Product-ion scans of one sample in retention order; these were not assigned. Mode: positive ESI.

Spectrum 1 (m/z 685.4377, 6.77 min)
172.9559 = 1 / 184.8688 = 2 / 186.9730 = 1 /
214.9496 = 1 / 228.9670 = 1 / 254.9706 = 1 /
519.2592 = 3 / 520.2635 = 1 / 683.3349 = 1 /
685.4360 = 100

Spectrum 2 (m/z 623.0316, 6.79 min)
331.9438 = 14 / 351.9500 = 8 / 393.9628 = 24 /
413.9683 = 17 / 415.9667 = 15 / 455.9847 = 20 /
457.9759 = 11 / 475.9873 = 16 / 477.9848 = 33 /
478.9799 = 7 / 540.0038 = 100 / 541.0076 = 10 /
558.0146 = 37 / 623.0328 = 73

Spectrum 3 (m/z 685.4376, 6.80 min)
175.0149 = 1 / 184.8713 = 1 / 195.0686 = 1 /
214.9524 = 1 / 228.9672 = 2 / 254.9679 = 1 /
421.1406 = 1 / 519.2582 = 2 / 520.2619 = 1 /
685.4368 = 100

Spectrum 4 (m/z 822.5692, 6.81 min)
158.1295 = 3 / 233.1582 = 3 / 254.9691 = 4 /
438.2823 = 3 / 496.3193 = 3 / 519.2645 = 3 /
525.8480 = 2 / 685.4332 = 9 / 754.4993 = 3 /
819.5593 = 5 / 820.0639 = 3 / 820.3579 = 2 /
820.5755 = 4 / 822.5695 = 100

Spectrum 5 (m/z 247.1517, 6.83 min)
83.0296 = 5 / 107.0323 = 11 / 124.0607 = 100 /
125.0660 = 6 / 148.0640 = 28 / 165.0932 = 10

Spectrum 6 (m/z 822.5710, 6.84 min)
115.0473 = 3 / 158.1316 = 5 / 175.1098 = 3 /
438.2747 = 3 / 467.8050 = 2 / 496.3181 = 3 /
525.3422 = 3 / 554.3636 = 3 / 685.4442 = 6 /
686.4347 = 3 / 786.5317 = 3 / 820.3182 = 2 /
820.7843 = 3 / 822.5705 = 100

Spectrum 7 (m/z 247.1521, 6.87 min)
107.0312 = 13 / 120.0559 = 4 / 124.0612 = 100 /
125.0615 = 5 / 148.0643 = 29 / 149.0735 = 4 /
165.0924 = 7

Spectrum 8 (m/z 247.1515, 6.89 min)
107.0313 = 11 / 124.0611 = 100 / 125.0666 = 4 /
148.0630 = 19 / 149.0625 = 3 / 165.0910 = 8 /
184.8696 = 3

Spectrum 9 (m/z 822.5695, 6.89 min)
158.1322 = 6 / 389.2471 = 5 / 438.2823 = 5 /
525.3484 = 4 / 554.3713 = 4 / 685.4380 = 6 /
686.4415 = 4 / 753.4576 = 3 / 787.0344 = 4 /
809.0549 = 3 / 819.5537 = 3 / 820.0549 = 5 /
820.5635 = 3 / 822.5694 = 100

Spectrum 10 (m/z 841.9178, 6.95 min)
186.1064 = 4 / 409.2604 = 4 / 798.0384 = 5 /
809.0599 = 4 / 822.2397 = 15 / 822.5662 = 24 /
822.8994 = 28 / 823.0588 = 7 / 823.2329 = 9 /
823.5697 = 8 / 838.3350 = 7 / 840.0865 = 4 /
840.3293 = 9 / 841.9174 = 100

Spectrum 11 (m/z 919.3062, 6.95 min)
409.2621 = 5 / 438.2822 = 6 / 496.3245 = 4 /
554.3640 = 4 / 583.3864 = 6 / 841.5880 = 4 /
856.5747 = 5 / 860.9269 = 5 / 861.5945 = 5 /
881.5898 = 4 / 899.6251 = 4 / 899.9512 = 10 /
900.6226 = 5 / 919.3065 = 100

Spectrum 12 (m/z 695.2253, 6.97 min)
184.8687 = 8 / 188.9501 = 5 / 200.9325 = 5 /
214.9489 = 9 / 228.9644 = 8 / 268.9917 = 5 /
351.2148 = 5 / 380.2313 = 6 / 409.2593 = 8 /
438.7805 = 5 / 583.3908 = 6 / 680.7173 = 9 /
680.9711 = 5 / 695.2231 = 100

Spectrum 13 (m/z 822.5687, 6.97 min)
158.1308 = 4 / 176.0505 = 3 / 254.9723 = 4 /
409.2623 = 5 / 438.2809 = 4 / 467.3051 = 4 /
496.3416 = 4 / 519.2517 = 4 / 685.4386 = 19 /
686.4378 = 5 / 687.4284 = 4 / 801.2906 = 4 /
819.0578 = 4 / 822.5684 = 100

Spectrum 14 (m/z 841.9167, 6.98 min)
175.1104 = 3 / 351.2176 = 3 / 409.2599 = 4 /
798.0438 = 3 / 822.2309 = 15 / 822.5726 = 20 /
822.9003 = 12 / 823.2365 = 9 / 825.5625 = 4 /
826.0653 = 4 / 839.3458 = 4 / 840.0850 = 4 /
840.3280 = 4 / 841.9154 = 100

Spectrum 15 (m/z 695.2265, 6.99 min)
184.8700 = 6 / 214.9502 = 5 / 254.9740 = 6 /
438.2719 = 6 / 467.3011 = 8 / 554.3743 = 6 /
563.3837 = 4 / 583.3940 = 8 / 612.4136 = 5 /
680.7121 = 7 / 680.9639 = 6 / 693.4180 = 5 /
693.4825 = 8 / 695.2248 = 100

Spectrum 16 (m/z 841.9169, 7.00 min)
117.0645 = 3 / 467.3006 = 4 / 505.3376 = 3 /
612.4106 = 5 / 822.2355 = 16 / 822.5713 = 23 /
822.9041 = 16 / 823.2433 = 5 / 823.5561 = 5 /
823.8066 = 5 / 838.3182 = 4 / 838.5737 = 3 /
840.3329 = 9 / 841.9177 = 100

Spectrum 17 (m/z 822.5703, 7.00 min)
158.1315 = 3 / 186.1073 = 3 / 389.2519 = 3 /
409.2598 = 5 / 519.2539 = 6 / 525.3507 = 3 /
685.4335 = 11 / 686.4324 = 4 / 808.5400 = 3 /
809.0435 = 4 / 812.3068 = 3 / 819.5649 = 3 /
820.9500 = 3 / 822.5670 = 100

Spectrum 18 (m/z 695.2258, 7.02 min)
117.0628 = 3 / 128.9276 = 3 / 172.9581 = 5 /
186.9763 = 4 / 214.9514 = 6 / 228.9702 = 6 /
254.9701 = 3 / 380.2393 = 4 / 389.2487 = 3 /
467.3009 = 7 / 496.3252 = 3 / 680.9588 = 4 /
693.4617 = 3 / 695.2224 = 100

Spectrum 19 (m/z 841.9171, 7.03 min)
438.2836 = 4 / 447.2896 = 3 / 496.3326 = 4 /
822.2339 = 13 / 822.5668 = 15 / 822.9062 = 13 /
823.2328 = 4 / 823.3030 = 4 / 823.5569 = 3 /
824.3151 = 3 / 838.3259 = 4 / 840.0815 = 6 /
840.3282 = 4 / 841.9196 = 100

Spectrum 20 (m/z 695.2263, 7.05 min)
64.9434 = 3 / 176.0439 = 4 / 228.9686 = 4 /
240.9523 = 3 / 342.2111 = 7 / 382.9969 = 3 /
409.7660 = 3 / 438.2816 = 3 / 467.3035 = 4 /
496.3247 = 3 / 554.3738 = 4 / 583.8898 = 4 /
680.7145 = 5 / 695.2252 = 100

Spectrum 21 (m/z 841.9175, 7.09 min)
409.2582 = 3 / 438.2810 = 4 / 467.3055 = 4 /
554.3644 = 3 / 801.2858 = 3 / 822.2402 = 9 /
822.5689 = 14 / 822.9058 = 13 / 823.2408 = 4 /
823.5602 = 4 / 823.8051 = 4 / 840.0775 = 7 /
840.3339 = 4 / 841.9156 = 100

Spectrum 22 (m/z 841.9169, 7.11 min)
496.3259 = 3 / 801.2968 = 3 / 822.2331 = 9 /
822.5685 = 12 / 822.9047 = 5 / 823.0666 = 3 /
823.2325 = 4 / 823.3022 = 3 / 823.5643 = 5 /
838.5645 = 2 / 839.8002 = 2 / 840.0793 = 4 /
840.3325 = 9 / 841.9161 = 100

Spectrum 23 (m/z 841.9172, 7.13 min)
797.7876 = 3 / 798.0471 = 3 / 822.2302 = 13 /
822.5657 = 14 / 822.9003 = 7 / 823.2382 = 7 /
823.3078 = 3 / 823.5632 = 7 / 838.0623 = 3 /
838.3134 = 4 / 838.5690 = 3 / 840.0776 = 3 /
840.3289 = 11 / 841.9152 = 100

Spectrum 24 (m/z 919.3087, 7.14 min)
157.1003 = 4 / 254.9701 = 3 / 389.2410 = 3 /
438.2829 = 3 / 496.3222 = 4 / 525.3470 = 3 /
612.4142 = 4 / 841.9255 = 5 / 860.9280 = 8 /
861.2565 = 7 / 861.5959 = 4 / 899.9583 = 6 /
900.3027 = 4 / 919.3073 = 100

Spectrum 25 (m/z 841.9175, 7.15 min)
525.3439 = 3 / 798.0314 = 2 / 801.2905 = 2 /
822.2380 = 7 / 822.5739 = 9 / 822.9041 = 8 /
823.2324 = 5 / 823.3091 = 4 / 823.5568 = 4 /
838.0698 = 3 / 838.3123 = 3 / 840.0729 = 6 /
840.3339 = 7 / 841.9161 = 100

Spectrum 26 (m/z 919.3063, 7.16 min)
438.2833 = 4 / 467.3064 = 4 / 496.3244 = 5 /
525.3430 = 4 / 554.3694 = 3 / 841.9092 = 4 /
842.2486 = 4 / 860.9199 = 5 / 861.2625 = 8 /
861.5987 = 4 / 882.0943 = 4 / 899.9768 = 3 /
900.2857 = 4 / 919.3052 = 100

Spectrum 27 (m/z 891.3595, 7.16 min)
415.1382 = 6 / 841.5836 = 7 / 841.9097 = 7 /
842.2514 = 8 / 842.5832 = 4 / 842.9310 = 3 /
854.8472 = 3 / 855.0920 = 4 / 855.3458 = 2 /
855.5887 = 2 / 860.9233 = 2 / 861.2648 = 2 /
889.6208 = 2 / 891.3582 = 100

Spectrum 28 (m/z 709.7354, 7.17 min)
551.3224 = 9 / 694.9717 = 27 / 695.2260 = 48 /
695.4722 = 47 / 695.7245 = 19 / 695.9767 = 8 /
705.9845 = 7 / 706.2321 = 19 / 706.4800 = 39 /
706.7291 = 37 / 706.9767 = 13 / 707.2326 = 14 /
707.4880 = 9 / 709.7357 = 100

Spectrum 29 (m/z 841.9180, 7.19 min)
409.2589 = 3 / 583.3885 = 4 / 822.2394 = 8 /
822.5677 = 10 / 822.9081 = 8 / 823.2463 = 4 /
823.2999 = 4 / 823.5557 = 5 / 823.8115 = 3 /
838.3298 = 3 / 838.8168 = 3 / 840.0833 = 4 /
840.3301 = 10 / 841.9161 = 100

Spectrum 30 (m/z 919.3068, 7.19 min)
157.1002 = 3 / 172.9587 = 3 / 438.7782 = 3 /
447.2864 = 3 / 467.3017 = 5 / 496.3226 = 3 /
841.5815 = 5 / 841.9150 = 5 / 860.9345 = 4 /
861.2708 = 6 / 861.5814 = 4 / 899.9626 = 5 /
900.3091 = 3 / 919.3068 = 100

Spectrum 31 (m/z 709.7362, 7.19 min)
551.3253 = 12 / 607.3906 = 8 / 663.4570 = 11 /
694.9785 = 39 / 695.2264 = 45 / 695.4763 = 56 /
695.7250 = 25 / 695.9869 = 9 / 706.2322 = 31 /
706.4780 = 39 / 706.7282 = 37 / 706.9691 = 14 /
707.2313 = 9 / 709.7372 = 100

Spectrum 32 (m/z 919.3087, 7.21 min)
409.2562 = 3 / 438.2865 = 4 / 467.3096 = 3 /
612.4110 = 4 / 841.5856 = 3 / 841.9196 = 6 /
842.2531 = 5 / 860.9286 = 6 / 861.2566 = 8 /
861.5967 = 6 / 861.9406 = 3 / 899.6203 = 4 /
899.9508 = 3 / 919.3060 = 100

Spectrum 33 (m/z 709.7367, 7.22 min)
551.3278 = 13 / 607.3936 = 13 / 694.9780 = 33 /
695.2242 = 44 / 695.4762 = 34 / 695.7235 = 26 /
695.9705 = 18 / 706.2349 = 16 / 706.4804 = 36 /
706.7342 = 17 / 706.9755 = 14 / 707.2278 = 10 /
707.4830 = 12 / 709.7365 = 100

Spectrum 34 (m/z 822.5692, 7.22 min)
158.1321 = 6 / 214.9528 = 6 / 254.9686 = 6 /
519.2629 = 6 / 685.4380 = 31 / 686.4393 = 12 /
753.4716 = 6 / 754.4833 = 6 / 808.8104 = 7 /
809.0576 = 5 / 819.3087 = 6 / 819.5511 = 6 /
819.9446 = 5 / 822.5693 = 100

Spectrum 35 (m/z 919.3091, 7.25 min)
496.8286 = 3 / 525.3494 = 5 / 641.4276 = 4 /
841.5825 = 6 / 841.9171 = 3 / 842.2496 = 4 /
842.5878 = 4 / 860.9276 = 6 / 861.2673 = 6 /
861.5974 = 7 / 880.6100 = 3 / 899.9578 = 5 /
900.6174 = 4 / 919.3068 = 100

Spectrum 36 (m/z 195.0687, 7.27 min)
83.0285 = 8 / 109.0125 = 4 / 110.0437 = 35 /
123.0169 = 23 / 138.0417 = 100 / 195.0696 = 25

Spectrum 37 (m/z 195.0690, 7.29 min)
83.0291 = 6 / 110.0436 = 18 / 123.0162 = 12 /
138.0419 = 100 / 139.0435 = 4 / 195.0688 = 22

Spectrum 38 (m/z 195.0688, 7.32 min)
83.0284 = 5 / 110.0436 = 26 / 123.0164 = 14 /
138.0420 = 100 / 195.0677 = 24

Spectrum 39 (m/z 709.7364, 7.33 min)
607.3850 = 12 / 663.4556 = 10 / 694.9774 = 36 /
695.2267 = 51 / 695.4779 = 54 / 695.7267 = 24 /
695.9771 = 16 / 705.9815 = 8 / 706.2335 = 23 /
706.4811 = 31 / 706.7299 = 31 / 706.9727 = 18 /
707.4792 = 8 / 709.7368 = 100

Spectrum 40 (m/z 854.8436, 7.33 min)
273.1745 = 9 / 670.9508 = 9 / 812.3053 = 10 /
812.5496 = 12 / 834.3156 = 21 / 834.5632 = 18 /
834.8159 = 11 / 838.0690 = 9 / 840.3284 = 9 /
851.2493 = 14 / 851.5914 = 15 / 851.9295 = 14 /
852.8337 = 9 / 854.8430 = 100

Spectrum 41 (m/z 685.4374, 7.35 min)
172.9618 = 1 / 176.0451 = 1 / 186.9766 = 1 /
226.9339 = 1 / 228.9657 = 1 / 240.9514 = 1 /
519.2590 = 2 / 685.4372 = 100

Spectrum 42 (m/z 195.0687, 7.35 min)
83.0286 = 7 / 110.0437 = 21 / 111.0287 = 4 /
123.0162 = 10 / 138.0417 = 100 / 139.0455 = 5 /
195.0687 = 34

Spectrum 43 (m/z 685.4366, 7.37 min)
172.9576 = 1 / 214.9517 = 1 / 228.9691 = 1 /
240.9500 = 1 / 519.2542 = 2 / 683.4774 = 1 /
685.4368 = 100

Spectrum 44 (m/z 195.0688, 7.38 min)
83.0282 = 9 / 109.0112 = 5 / 110.0433 = 35 /
123.0173 = 11 / 138.0417 = 100 / 139.0430 = 4 /
195.0680 = 31

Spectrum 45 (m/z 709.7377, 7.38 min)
240.9495 = 7 / 607.3896 = 10 / 663.4509 = 10 /
694.9705 = 29 / 695.2264 = 59 / 695.4735 = 51 /
695.7249 = 23 / 695.9769 = 14 / 705.9791 = 8 /
706.2303 = 33 / 706.4796 = 33 / 706.7324 = 26 /
706.9825 = 16 / 709.7343 = 100

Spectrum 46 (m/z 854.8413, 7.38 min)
812.3005 = 14 / 812.5444 = 9 / 823.3160 = 10 /
834.0595 = 11 / 834.3174 = 18 / 837.8165 = 14 /
840.3430 = 16 / 840.5767 = 14 / 840.8342 = 11 /
851.2427 = 14 / 851.5809 = 22 / 851.9221 = 15 /
852.5849 = 12 / 854.8432 = 100

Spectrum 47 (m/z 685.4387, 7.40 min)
104.9654 = 1 / 172.9580 = 1 / 176.0450 = 1 /
186.9756 = 1 / 254.9652 = 1 / 519.2587 = 2 /
685.4371 = 100

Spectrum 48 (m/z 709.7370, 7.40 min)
607.3966 = 10 / 663.4527 = 8 / 694.9742 = 34 /
695.2262 = 37 / 695.4746 = 52 / 695.7231 = 21 /
695.9798 = 8 / 705.9893 = 7 / 706.2347 = 24 /
706.4856 = 29 / 706.7313 = 28 / 706.9807 = 13 /
707.2258 = 8 / 709.7347 = 100

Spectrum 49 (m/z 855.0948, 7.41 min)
496.3271 = 16 / 583.3881 = 12 / 812.5494 = 12 /
812.8001 = 13 / 834.3152 = 15 / 834.8094 = 14 /
840.0809 = 12 / 840.5803 = 18 / 841.9160 = 11 /
851.2497 = 15 / 851.5797 = 20 / 851.9185 = 12 /
852.5862 = 11 / 855.0969 = 100

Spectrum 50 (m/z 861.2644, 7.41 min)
117.0643 = 5 / 840.5906 = 6 / 840.8317 = 5 /
841.5817 = 62 / 841.9157 = 73 / 842.2535 = 55 /
842.5890 = 27 / 842.9116 = 13 / 843.2505 = 8 /
848.8334 = 7 / 857.2712 = 7 / 857.5963 = 9 /
859.5800 = 11 / 861.2647 = 100

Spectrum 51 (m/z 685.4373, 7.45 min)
104.9636 = 1 / 186.9777 = 1 / 223.0494 = 1 /
519.2656 = 1 / 520.2599 = 1 / 685.4361 = 100

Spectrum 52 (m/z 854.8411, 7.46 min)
240.9531 = 9 / 812.0453 = 9 / 812.2925 = 10 /
823.5613 = 10 / 834.5688 = 13 / 837.8049 = 9 /
838.0593 = 9 / 840.3289 = 11 / 840.5844 = 16 /
841.5768 = 9 / 851.2480 = 19 / 851.5793 = 15 /
851.9139 = 12 / 854.8408 = 100

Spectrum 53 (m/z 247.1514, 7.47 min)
107.0318 = 5 / 124.0606 = 100 / 125.0629 = 7 /
148.0647 = 23 / 149.0626 = 5 / 165.0909 = 18 /
189.0920 = 6

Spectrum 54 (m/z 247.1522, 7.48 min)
83.0285 = 5 / 107.0330 = 6 / 124.0614 = 100 /
125.0639 = 10 / 148.0647 = 25 / 154.0505 = 4 /
165.0909 = 11 / 184.8691 = 3

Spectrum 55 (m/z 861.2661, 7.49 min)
823.3062 = 7 / 823.5562 = 9 / 823.8177 = 6 /
840.5728 = 8 / 841.5828 = 78 / 841.9166 = 99 /
842.2522 = 57 / 842.5834 = 34 / 842.9185 = 17 /
843.2594 = 5 / 849.0860 = 5 / 858.0534 = 6 /
859.5837 = 15 / 861.2640 = 100

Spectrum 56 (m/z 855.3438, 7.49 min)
254.9684 = 12 / 473.9764 = 11 / 641.4289 = 10 /
811.3072 = 11 / 812.2977 = 14 / 812.5537 = 16 /
834.8070 = 10 / 838.3208 = 10 / 840.5865 = 14 /
851.5782 = 25 / 851.9371 = 10 / 852.5746 = 13 /
853.5700 = 10 / 855.3429 = 100

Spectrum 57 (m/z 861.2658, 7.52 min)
496.3299 = 6 / 823.3071 = 4 / 823.5643 = 5 /
826.8019 = 4 / 840.5777 = 6 / 841.5865 = 59 /
841.9193 = 81 / 842.2531 = 42 / 842.5841 = 27 /
842.9267 = 9 / 857.5791 = 8 / 859.3453 = 6 /
859.5859 = 10 / 861.2661 = 100

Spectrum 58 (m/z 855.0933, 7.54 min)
409.2653 = 8 / 812.2957 = 16 / 812.5553 = 9 /
812.7930 = 8 / 834.5678 = 14 / 837.8237 = 8 /
838.0623 = 12 / 840.3328 = 16 / 840.5784 = 14 /
851.2469 = 14 / 851.5850 = 17 / 851.9130 = 12 /
852.3188 = 11 / 855.0933 = 100

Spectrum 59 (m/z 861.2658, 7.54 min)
823.3069 = 5 / 823.8065 = 6 / 840.5795 = 8 /
840.8359 = 7 / 841.5831 = 77 / 841.9177 = 92 /
842.2542 = 64 / 842.5842 = 33 / 842.9218 = 15 /
843.2545 = 5 / 857.5868 = 6 / 859.3242 = 5 /
859.5804 = 14 / 861.2671 = 100

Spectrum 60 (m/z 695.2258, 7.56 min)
172.9594 = 2 / 186.9748 = 4 / 228.9661 = 2 /
254.9709 = 2 / 409.2616 = 2 / 410.2555 = 2 /
438.2815 = 3 / 467.3032 = 3 / 496.3202 = 3 /
583.3875 = 2 / 612.4166 = 4 / 670.4518 = 2 /
679.4595 = 3 / 695.2235 = 100

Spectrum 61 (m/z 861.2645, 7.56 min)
823.3054 = 5 / 840.5740 = 8 / 840.8339 = 6 /
841.5828 = 76 / 841.9138 = 94 / 842.2489 = 60 /
842.5845 = 34 / 842.9143 = 8 / 857.5807 = 10 /
858.0601 = 6 / 858.2087 = 5 / 859.0789 = 5 /
859.5757 = 12 / 861.2640 = 100

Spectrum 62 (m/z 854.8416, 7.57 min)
467.3056 = 14 / 474.3043 = 10 / 525.3541 = 8 /
612.4099 = 9 / 834.5577 = 12 / 834.8160 = 10 /
840.3304 = 8 / 840.8370 = 9 / 851.2416 = 23 /
851.5807 = 21 / 852.0823 = 9 / 852.2486 = 9 /
852.5790 = 10 / 854.8389 = 100

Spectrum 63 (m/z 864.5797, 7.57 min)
823.3057 = 6 / 841.5827 = 55 / 841.9147 = 74 /
842.2513 = 59 / 842.5859 = 27 / 842.9207 = 14 /
860.5880 = 11 / 860.9290 = 51 / 861.0574 = 5 /
861.2631 = 100 / 861.5994 = 73 / 861.9343 = 37 /
862.2643 = 18 / 862.5998 = 11

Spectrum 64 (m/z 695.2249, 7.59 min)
172.9577 = 2 / 186.9758 = 2 / 214.9485 = 3 /
228.9668 = 2 / 254.9671 = 2 / 380.2510 = 2 /
396.9161 = 2 / 438.7834 = 2 / 496.3212 = 2 /
583.8922 = 2 / 612.4116 = 2 / 641.4375 = 3 /
693.4811 = 2 / 695.2231 = 100

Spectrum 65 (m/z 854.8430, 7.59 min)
641.4327 = 11 / 812.5438 = 17 / 834.5615 = 11 /
834.8084 = 11 / 838.0762 = 11 / 838.3100 = 12 /
840.0748 = 11 / 840.3396 = 16 / 840.5844 = 13 /
851.2504 = 20 / 851.5838 = 20 / 851.9244 = 20 /
852.8094 = 12 / 854.8436 = 100

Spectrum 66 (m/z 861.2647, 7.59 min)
823.3090 = 5 / 823.5593 = 7 / 840.3324 = 10 /
840.5920 = 8 / 840.8396 = 6 / 841.5798 = 63 /
841.9164 = 78 / 842.2514 = 55 / 842.5828 = 27 /
842.9169 = 12 / 843.2424 = 6 / 858.2065 = 7 /
859.5869 = 10 / 861.2614 = 100

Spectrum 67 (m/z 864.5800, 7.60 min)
823.8034 = 8 / 841.5841 = 59 / 841.9153 = 61 /
842.2527 = 49 / 842.5825 = 24 / 842.9142 = 13 /
860.5884 = 8 / 860.8182 = 9 / 860.9315 = 66 /
861.2632 = 100 / 861.5974 = 76 / 861.9319 = 38 /
862.2625 = 15 / 862.5918 = 6

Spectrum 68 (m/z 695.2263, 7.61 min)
214.9484 = 2 / 228.9670 = 2 / 240.9531 = 3 /
409.2597 = 3 / 438.2839 = 3 / 496.3263 = 2 /
525.3502 = 4 / 554.3641 = 2 / 583.3881 = 3 /
612.9144 = 3 / 641.9323 = 3 / 679.4642 = 2 /
692.4626 = 2 / 695.2252 = 100

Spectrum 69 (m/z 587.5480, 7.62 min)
104.9642 = 1 / 128.9287 = 1 / 132.9608 = 1 /
172.9599 = 1 / 184.8667 = 1 / 186.9769 = 2 /
228.9649 = 1 / 254.9636 = 1 / 519.2593 = 13 /
520.2615 = 5 / 521.2661 = 1 / 585.3258 = 1 /
585.5287 = 1 / 587.5477 = 100

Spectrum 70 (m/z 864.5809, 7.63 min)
823.5606 = 6 / 823.8068 = 4 / 841.5846 = 55 /
841.9169 = 78 / 842.2510 = 40 / 842.5889 = 27 /
842.9207 = 11 / 860.5898 = 6 / 860.9297 = 65 /
861.2629 = 100 / 861.5989 = 68 / 861.9345 = 39 /
862.2693 = 23 / 862.5985 = 9

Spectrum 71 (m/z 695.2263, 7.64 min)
233.1577 = 2 / 240.9511 = 2 / 254.9756 = 2 /
389.2432 = 4 / 409.2626 = 3 / 435.2822 = 3 /
438.2855 = 3 / 525.3558 = 2 / 554.3685 = 2 /
612.4100 = 3 / 679.4702 = 3 / 680.4683 = 2 /
692.2537 = 2 / 695.2269 = 100

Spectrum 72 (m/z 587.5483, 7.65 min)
90.9477 = 2 / 104.9651 = 2 / 158.9412 = 1 /
172.9588 = 2 / 176.0477 = 2 / 184.8708 = 2 /
186.9760 = 1 / 214.9501 = 1 / 254.9690 = 2 /
266.8818 = 1 / 519.2567 = 19 / 520.2618 = 6 /
521.2716 = 1 / 587.5470 = 100

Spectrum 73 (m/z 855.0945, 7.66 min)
409.2563 = 9 / 812.5455 = 12 / 815.5593 = 10 /
837.8285 = 10 / 838.3221 = 10 / 840.5810 = 13 /
851.2509 = 17 / 851.5824 = 22 / 851.9140 = 14 /
852.0707 = 9 / 852.3353 = 10 / 852.5833 = 11 /
853.5831 = 8 / 855.0918 = 100

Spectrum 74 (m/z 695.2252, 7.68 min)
172.9582 = 2 / 186.9747 = 2 / 254.9697 = 2 /
380.2349 = 2 / 467.3079 = 2 / 467.8170 = 3 /
474.3113 = 2 / 493.6603 = 2 / 496.3250 = 2 /
496.8282 = 3 / 525.3508 = 2 / 554.3709 = 2 /
679.4559 = 2 / 695.2245 = 100

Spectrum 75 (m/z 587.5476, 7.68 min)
90.9462 = 2 / 104.9628 = 3 / 172.9585 = 3 /
176.0448 = 2 / 184.8676 = 1 / 186.9766 = 4 /
214.9527 = 1 / 301.1986 = 1 / 519.2587 = 23 /
520.2573 = 8 / 521.2667 = 2 / 585.4543 = 2 /
585.5350 = 1 / 587.5467 = 100

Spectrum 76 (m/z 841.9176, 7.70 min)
186.1045 = 2 / 467.3061 = 2 / 801.0449 = 2 /
801.5456 = 2 / 823.0582 = 2 / 823.5616 = 4 /
823.8077 = 3 / 838.0745 = 3 / 838.3151 = 3 /
838.8143 = 2 / 839.5452 = 2 / 840.0820 = 6 /
840.3287 = 8 / 841.9159 = 100

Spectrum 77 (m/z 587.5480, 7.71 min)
90.9468 = 2 / 104.9636 = 3 / 172.9584 = 3 /
176.0454 = 2 / 186.9762 = 3 / 214.9490 = 1 /
254.9678 = 2 / 268.9856 = 1 / 286.9836 = 1 /
519.2583 = 28 / 520.2606 = 8 / 521.2645 = 2 /
585.5197 = 2 / 587.5469 = 100

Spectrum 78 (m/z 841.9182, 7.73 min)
438.2850 = 2 / 467.3002 = 3 / 554.3671 = 2 /
801.0457 = 3 / 801.5344 = 2 / 823.3080 = 3 /
823.5581 = 3 / 823.8210 = 2 / 838.0648 = 5 /
838.3212 = 4 / 838.5656 = 4 / 840.0795 = 5 /
840.3332 = 7 / 841.9166 = 100

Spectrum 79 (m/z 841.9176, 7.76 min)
117.0638 = 2 / 583.3845 = 3 / 612.4118 = 2 /
823.0547 = 4 / 823.3103 = 3 / 823.8108 = 2 /
826.5594 = 3 / 827.0674 = 3 / 838.0665 = 5 /
838.3182 = 4 / 838.5672 = 2 / 840.0745 = 3 /
840.3341 = 8 / 841.9174 = 100

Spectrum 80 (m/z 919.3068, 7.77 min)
254.9656 = 3 / 409.2604 = 3 / 438.2846 = 3 /
841.5862 = 4 / 841.9175 = 6 / 842.2457 = 3 /
854.6013 = 3 / 854.8458 = 4 / 855.1017 = 3 /
860.9295 = 12 / 861.2629 = 13 / 861.6006 = 11 /
861.9375 = 5 / 919.3066 = 100

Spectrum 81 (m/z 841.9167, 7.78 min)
496.3336 = 2 / 525.3435 = 3 / 801.7922 = 3 /
823.3051 = 4 / 826.5755 = 2 / 827.0583 = 3 /
838.0643 = 3 / 838.3109 = 4 / 838.5681 = 5 /
838.8097 = 4 / 839.5588 = 3 / 840.0831 = 4 /
840.3353 = 10 / 841.9159 = 100

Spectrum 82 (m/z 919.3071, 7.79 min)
467.3050 = 3 / 496.3273 = 4 / 525.3469 = 4 /
554.3711 = 3 / 641.4315 = 3 / 841.5855 = 4 /
841.9166 = 7 / 842.2567 = 3 / 854.5881 = 4 /
860.9293 = 13 / 861.2641 = 16 / 861.5963 = 11 /
861.9363 = 6 / 919.3072 = 100

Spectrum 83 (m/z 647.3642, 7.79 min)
90.9476 = 2 / 104.9649 = 3 / 172.9566 = 3 /
176.0451 = 4 / 184.8698 = 3 / 186.9762 = 3 /
214.9493 = 2 / 228.9677 = 2 / 254.9712 = 2 /
268.9845 = 2 / 608.4202 = 14 / 609.4278 = 4 /
645.5516 = 2 / 647.3625 = 100

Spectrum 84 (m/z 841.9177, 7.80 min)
496.3279 = 2 / 525.3481 = 3 / 801.2892 = 2 /
801.5433 = 2 / 823.0553 = 2 / 823.3091 = 4 /
823.5604 = 3 / 824.0536 = 2 / 838.0643 = 4 /
838.3217 = 5 / 838.5598 = 3 / 840.0781 = 4 /
840.3292 = 11 / 841.9166 = 100

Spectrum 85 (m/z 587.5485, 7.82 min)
104.9652 = 8 / 107.9401 = 2 / 172.9566 = 3 /
176.0455 = 5 / 184.8693 = 2 / 186.9756 = 3 /
191.0114 = 2 / 519.2592 = 37 / 520.2633 = 13 /
521.2644 = 4 / 585.4434 = 3 / 585.4858 = 2 /
585.5350 = 3 / 587.5485 = 100

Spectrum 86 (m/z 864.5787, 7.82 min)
841.5814 = 45 / 841.9182 = 55 / 842.2507 = 34 /
842.5851 = 19 / 842.9205 = 7 / 848.8180 = 6 /
860.5880 = 7 / 860.9294 = 70 / 861.0635 = 4 /
861.2650 = 100 / 861.5994 = 78 / 861.9332 = 38 /
862.2678 = 20 / 862.6049 = 5

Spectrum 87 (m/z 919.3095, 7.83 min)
438.2809 = 4 / 496.8273 = 3 / 583.8978 = 3 /
841.5844 = 4 / 841.9199 = 4 / 842.5837 = 5 /
855.1053 = 3 / 855.3417 = 4 / 860.9284 = 12 /
861.2653 = 13 / 861.6003 = 10 / 861.9420 = 6 /
874.5947 = 3 / 919.3074 = 100

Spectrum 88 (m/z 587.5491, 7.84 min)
104.9639 = 6 / 123.0906 = 2 / 158.9439 = 2 /
184.8658 = 2 / 186.9795 = 5 / 214.9481 = 2 /
437.1879 = 2 / 474.3096 = 2 / 519.2578 = 43 /
520.2618 = 10 / 521.2553 = 2 / 585.4479 = 3 /
585.5307 = 3 / 587.5464 = 100

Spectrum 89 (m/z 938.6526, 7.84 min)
409.2587 = 9 / 854.8445 = 8 / 855.3486 = 8 /
860.9317 = 8 / 861.2616 = 9 / 880.2814 = 10 /
880.6122 = 11 / 918.9696 = 59 / 919.3077 = 68 /
919.6379 = 54 / 919.9753 = 30 / 920.3030 = 9 /
920.9741 = 7 / 938.6555 = 100

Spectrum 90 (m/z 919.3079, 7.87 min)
254.9673 = 4 / 438.2813 = 5 / 496.3291 = 5 /
525.8499 = 4 / 612.4045 = 4 / 841.5809 = 5 /
841.9156 = 7 / 842.2537 = 8 / 854.8411 = 4 /
860.9311 = 16 / 861.2641 = 20 / 861.5933 = 13 /
861.9319 = 9 / 919.3065 = 100

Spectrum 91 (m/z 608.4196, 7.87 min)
62.9456 = 2 / 90.9444 = 2 / 104.9652 = 3 /
156.9671 = 2 / 172.9577 = 3 / 176.0443 = 3 /
186.9776 = 5 / 214.9506 = 2 / 228.9648 = 2 /
240.9567 = 2 / 254.9712 = 3 / 323.1472 = 2 /
606.4152 = 1 / 608.4198 = 100

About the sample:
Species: Paenibacillus
Instrument: impact HD
This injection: time: 48 h; material: bacterial culture extract; medium: Nutrient Broth; treatment: coffee extract
Dataset: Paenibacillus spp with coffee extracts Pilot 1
